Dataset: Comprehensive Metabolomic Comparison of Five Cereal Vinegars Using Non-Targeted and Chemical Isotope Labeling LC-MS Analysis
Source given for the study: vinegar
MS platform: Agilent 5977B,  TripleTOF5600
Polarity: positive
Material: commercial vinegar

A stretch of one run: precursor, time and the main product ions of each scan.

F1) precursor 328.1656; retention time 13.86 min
- > 25 %: 130.0680, 169.0731
- 5–25 %: 98.9853
- ≤ 5 %: 77.0429, 207.0323

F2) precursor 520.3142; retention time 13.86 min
- > 25 %: 86.1005, 120.0802, 227.1627, 233.1670, 261.1604, 374.2419
- 5–25 %: 86.0902, 185.1260, 205.0979, 260.1774, 266.0215, 282.0426

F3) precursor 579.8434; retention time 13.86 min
- > 25 %: 55.0535, 73.0690, 147.0989

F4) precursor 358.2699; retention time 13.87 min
- > 25 %: 86.0983, 199.1791, 227.1722
- 5–25 %: 152.0663, 245.1870, 341.0884
- ≤ 5 %: 132.1074

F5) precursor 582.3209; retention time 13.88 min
- > 25 %: 582.3171
- ≤ 5 %: 580.4405

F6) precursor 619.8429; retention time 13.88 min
- > 25 %: 619.8249
- 5–25 %: 619.8577
- ≤ 5 %: 619.7916

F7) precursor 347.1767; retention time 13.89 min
- > 25 %: 347.1774
- 5–25 %: 160.1369, 206.0921, 243.1134, 255.1160
- ≤ 5 %: 142.0811, 193.0717

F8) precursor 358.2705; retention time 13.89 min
- > 25 %: 86.0980, 199.1792, 227.1752
- 5–25 %: 132.1009, 245.1867, 256.0373, 341.0863
- ≤ 5 %: 110.0716, 152.0663, 341.1002

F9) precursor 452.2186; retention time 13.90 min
- > 25 %: 70.0665, 151.0745, 205.0935, 302.1442, 302.1540, 452.2252
- 5–25 %: 167.0590, 181.0501, 417.1489
- ≤ 5 %: 91.0599

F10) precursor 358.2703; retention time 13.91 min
- > 25 %: 86.0973, 199.1796, 227.1776
- 5–25 %: 245.1800, 245.1926
- ≤ 5 %: 132.1051

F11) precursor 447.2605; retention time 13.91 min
- > 25 %: 263.1369
- 5–25 %: 70.0670, 157.1313
- ≤ 5 %: 86.0957, 149.0268, 185.1280, 190.1250, 341.0200

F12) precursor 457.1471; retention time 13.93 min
- > 25 %: 457.1493
- ≤ 5 %: 158.1180

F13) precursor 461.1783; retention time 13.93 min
- > 25 %: 461.1804
- 5–25 %: 234.0880, 237.1111

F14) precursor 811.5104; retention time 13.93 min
- > 25 %: 326.1775, 414.2437, 722.4469, 811.5168
- 5–25 %: 185.1625, 213.1617, 214.1653, 325.1872, 414.2153
- ≤ 5 %: 70.0654

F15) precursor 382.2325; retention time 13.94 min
- > 25 %: 144.1006, 382.2329
- 5–25 %: 72.0864, 120.0870, 166.0869, 172.0990, 281.1937
- ≤ 5 %: 120.0739

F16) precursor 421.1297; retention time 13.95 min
- > 25 %: 188.0388, 259.1104, 375.1159
- 5–25 %: 140.0396, 337.1907
- ≤ 5 %: 86.1033

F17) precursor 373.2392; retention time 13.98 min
- > 25 %: 73.0488, 86.0975, 132.1021, 252.9638, 267.0073, 268.9986, 283.0325, 357.0682
- 5–25 %: 74.0452, 84.0475, 197.1242, 225.1094, 249.0001, 250.9632, 250.9792, 251.9584, 266.0226, 268.9833

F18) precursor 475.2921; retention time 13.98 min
- > 25 %: 70.0658, 263.1322
- 5–25 %: 86.0889, 185.1606
- ≤ 5 %: 72.0822, 120.0800

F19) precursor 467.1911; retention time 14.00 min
- > 25 %: 120.0821, 229.1516, 245.0940, 320.1131, 354.2032, 421.1972, 449.1724, 450.1585
- 5–25 %: 158.0879

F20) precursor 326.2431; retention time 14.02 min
- > 25 %: 156.1405, 281.1893
- 5–25 %: 70.0669, 166.1218
- ≤ 5 %: 97.0728, 100.0782

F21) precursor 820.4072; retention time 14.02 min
- > 25 %: 380.1656, 494.2034, 494.2219, 495.2081, 495.2340, 820.3995
- 5–25 %: 340.1514, 495.2566
- ≤ 5 %: 477.2250

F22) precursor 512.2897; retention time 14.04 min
- > 25 %: 215.1363, 275.0906
- 5–25 %: 129.0696, 192.0729, 220.0940, 256.1119
- ≤ 5 %: 70.0707

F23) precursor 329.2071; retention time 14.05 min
- > 25 %: 72.0822, 98.9829, 170.1193, 174.9903
- 5–25 %: 80.9696, 99.0475, 198.1157
- ≤ 5 %: 55.0540, 73.0504

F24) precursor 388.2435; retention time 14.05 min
- > 25 %: 73.0475, 250.9655, 266.9988, 355.0689
- 5–25 %: 83.0554, 101.0612, 129.0522, 183.1041, 207.0356, 215.1345, 248.9830, 265.0169, 281.0477, 371.1035, 371.1239
- ≤ 5 %: 144.0935, 194.0930, 248.9970

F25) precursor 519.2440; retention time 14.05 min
- > 25 %: 281.0421, 281.0576, 326.9737
- 5–25 %: 120.0824, 150.0932

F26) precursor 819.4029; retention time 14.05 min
- > 25 %: 494.2273, 819.3969
- 5–25 %: 256.1254, 476.2139, 494.1985, 626.2851
- ≤ 5 %: 155.0756, 155.0882, 185.1061, 210.1254, 340.1375, 476.1888

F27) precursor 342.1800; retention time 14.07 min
- > 25 %: 183.0913
- 5–25 %: 86.0974, 127.0092, 182.0831, 211.1145
- ≤ 5 %: 166.0628

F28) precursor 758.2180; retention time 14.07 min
- > 25 %: 341.0097, 503.0901, 758.2264
- 5–25 %: 207.0334, 281.0257, 281.0535, 503.1129

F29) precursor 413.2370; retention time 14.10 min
- > 25 %: 86.0955, 120.0796, 132.1005, 143.1252, 189.1285, 301.1367
- 5–25 %: 171.1128

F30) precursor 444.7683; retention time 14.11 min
- > 25 %: 70.0668, 159.1151, 215.1354, 287.1557, 375.2154
- 5–25 %: 120.0772, 190.0891, 228.1350, 287.1447, 323.6861, 341.0138, 358.1841
- ≤ 5 %: 169.1322, 211.1239, 337.7043, 392.2411

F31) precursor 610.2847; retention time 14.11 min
- > 25 %: 263.1389, 267.0012, 355.0717
- 5–25 %: 70.0684, 73.0486, 120.0802, 147.0645, 191.1225, 219.1178, 221.0863, 281.0533, 326.9591, 371.1002, 400.9781, 610.2825
- ≤ 5 %: 166.0827, 209.0926, 348.1656

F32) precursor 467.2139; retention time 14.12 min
- > 25 %: 120.0824, 203.0740, 317.1570, 421.1880
- 5–25 %: 147.0845, 263.1500, 317.1320
- ≤ 5 %: 203.0897

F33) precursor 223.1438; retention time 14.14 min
- > 25 %: 191.0004, 207.0316
- 5–25 %: 73.0492, 118.9966, 133.0143, 160.9539, 162.9676, 164.9838, 175.9769, 189.0265, 209.0099
- ≤ 5 %: 71.0324, 75.0275, 115.0059, 132.9210, 148.9567, 180.9761

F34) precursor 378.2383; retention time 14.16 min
- > 25 %: 378.2432
- 5–25 %: 289.1870
- ≤ 5 %: 205.0734

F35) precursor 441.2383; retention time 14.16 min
- > 25 %: 357.1681

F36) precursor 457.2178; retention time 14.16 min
- > 25 %: 264.1450
- 5–25 %: 116.0686, 178.0641, 201.1254, 201.1834

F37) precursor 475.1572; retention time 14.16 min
- > 25 %: 248.0680, 475.1538

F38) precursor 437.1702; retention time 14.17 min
- > 25 %: 291.0812, 349.0655, 378.0940, 420.1376, 420.1593
- 5–25 %: 306.0651, 321.0632, 366.0946, 378.0689, 378.1168
- ≤ 5 %: 149.0266, 167.0408

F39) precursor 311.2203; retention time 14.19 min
- > 25 %: 190.9978, 207.0366
- 5–25 %: 79.0533, 221.0798, 311.2198
- ≤ 5 %: 99.0833

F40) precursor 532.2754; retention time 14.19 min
- > 25 %: 120.0804, 355.1748, 373.1875, 401.1773
- 5–25 %: 226.1148, 256.1125
- ≤ 5 %: 72.0816, 103.0564, 129.0985, 245.1019, 374.6906, 401.1974, 514.2555

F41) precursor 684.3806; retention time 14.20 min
- > 25 %: 341.0193, 429.0911, 684.3736
- 5–25 %: 147.0683, 207.0379, 221.0772, 267.0024, 281.0575, 295.0978, 340.9889, 355.0564, 355.0724, 569.3185, 682.1760
- ≤ 5 %: 73.0482, 221.0926, 281.0454, 569.3431

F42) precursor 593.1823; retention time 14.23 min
- > 25 %: 221.0930, 355.0499, 355.0583, 355.0777, 575.3112
- 5–25 %: 593.1745

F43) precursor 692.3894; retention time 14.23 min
- > 25 %: 692.3861
- 5–25 %: 692.3197, 692.3505

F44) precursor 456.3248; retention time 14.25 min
- > 25 %: 86.1000, 116.0711, 199.1808, 200.1804, 227.1743, 228.1806, 229.1486, 230.1510, 340.2491
- 5–25 %: 69.0778, 87.1021, 200.1978, 229.1581, 341.2495, 341.2639
- ≤ 5 %: 127.1162

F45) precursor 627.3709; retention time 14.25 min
- > 25 %: 399.2232, 512.3016, 512.3242
- 5–25 %: 156.1015, 201.1203, 229.1218, 229.1538, 328.1951, 413.2326, 484.2726, 484.3021, 512.2819
- ≤ 5 %: 229.1111

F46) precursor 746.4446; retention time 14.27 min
- > 25 %: 141.1032, 169.0985, 171.1053, 211.1467, 282.2204, 381.2465, 424.3054, 452.2872, 537.3818, 565.3787
- 5–25 %: 70.0637, 211.1363, 282.1834, 310.2196, 353.2384, 353.2629, 585.7481, 728.4250

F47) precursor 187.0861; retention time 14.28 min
- > 25 %: 55.9384, 56.9445, 72.9371
- 5–25 %: 71.9289, 84.9580, 97.9786, 100.9356, 117.9332, 117.9492, 128.9486
- ≤ 5 %: 67.9348

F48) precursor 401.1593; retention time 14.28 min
- > 25 %: 283.1316, 355.1428, 373.1664
- 5–25 %: 207.1142, 311.1338, 355.1591
- ≤ 5 %: 170.0437, 197.9576

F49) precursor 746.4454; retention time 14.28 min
- > 25 %: 746.4410
- 5–25 %: 310.1438, 353.2511, 381.2576, 452.2585, 452.2928, 565.3705
- ≤ 5 %: 70.0719, 183.1459, 183.1555, 282.1743, 282.1914

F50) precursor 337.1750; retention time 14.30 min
- > 25 %: 337.1794
- 5–25 %: 124.0553, 128.0624, 160.9883
- ≤ 5 %: 277.2170

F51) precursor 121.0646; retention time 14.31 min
- > 25 %: 50.0192, 51.0259, 77.0390, 91.0529
- 5–25 %: 65.0404, 74.0193, 76.0306, 103.0525
- ≤ 5 %: 65.0033, 66.0498, 78.0490, 94.0414

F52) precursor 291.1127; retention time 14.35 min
- > 25 %: 243.0898, 245.1035
- 5–25 %: 206.0844, 230.0808, 231.0945, 232.0969, 242.0837, 244.0972, 259.0843, 273.1026, 291.1105
- ≤ 5 %: 182.0820, 204.0733, 205.0745, 218.0817, 219.0888, 233.1053, 256.0877

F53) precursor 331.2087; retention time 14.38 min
- > 25 %: 98.9849, 313.0292, 331.2134
- 5–25 %: 70.0725, 139.0557, 195.0447
- ≤ 5 %: 80.9785, 84.9561

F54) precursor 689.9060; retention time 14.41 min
- > 25 %: 147.1050

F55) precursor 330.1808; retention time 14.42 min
- > 25 %: 70.0678, 98.9841, 216.0992, 233.1352
- 5–25 %: 72.0796, 132.0840, 143.0813, 144.0841, 146.0601, 159.0806, 174.0914
- ≤ 5 %: 72.0904, 118.0612

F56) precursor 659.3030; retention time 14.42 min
- > 25 %: 231.0949, 288.1155, 435.1873, 659.3008
- 5–25 %: 70.0677, 120.0805, 127.0859, 155.0826, 270.1126, 372.1825, 372.2019, 429.2187, 435.1628, 641.2759, 641.3101
- ≤ 5 %: 197.1296, 271.0894, 344.1905

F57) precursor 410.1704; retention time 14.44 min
- > 25 %: 120.0902, 263.1340, 410.1762
- 5–25 %: 70.0672, 77.0399
- ≤ 5 %: 70.0722

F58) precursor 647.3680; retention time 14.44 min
- > 25 %: 221.1228, 229.1621, 249.1174, 419.2079
- 5–25 %: 70.0668, 300.1893, 348.1855, 419.2290

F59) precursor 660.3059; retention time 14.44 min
- > 25 %: 70.0691, 231.0900, 232.0957, 288.1155, 435.1848, 436.1976, 660.3089
- 5–25 %: 289.1153, 436.1620
- ≤ 5 %: 121.0797

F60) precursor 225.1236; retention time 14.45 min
- > 25 %: 192.9988, 209.0314
- 5–25 %: 105.0329, 135.0136, 164.9626, 181.0807, 191.0223
- ≤ 5 %: 70.9625, 73.0468, 119.0416, 121.0230, 133.0147, 166.9817, 177.9824
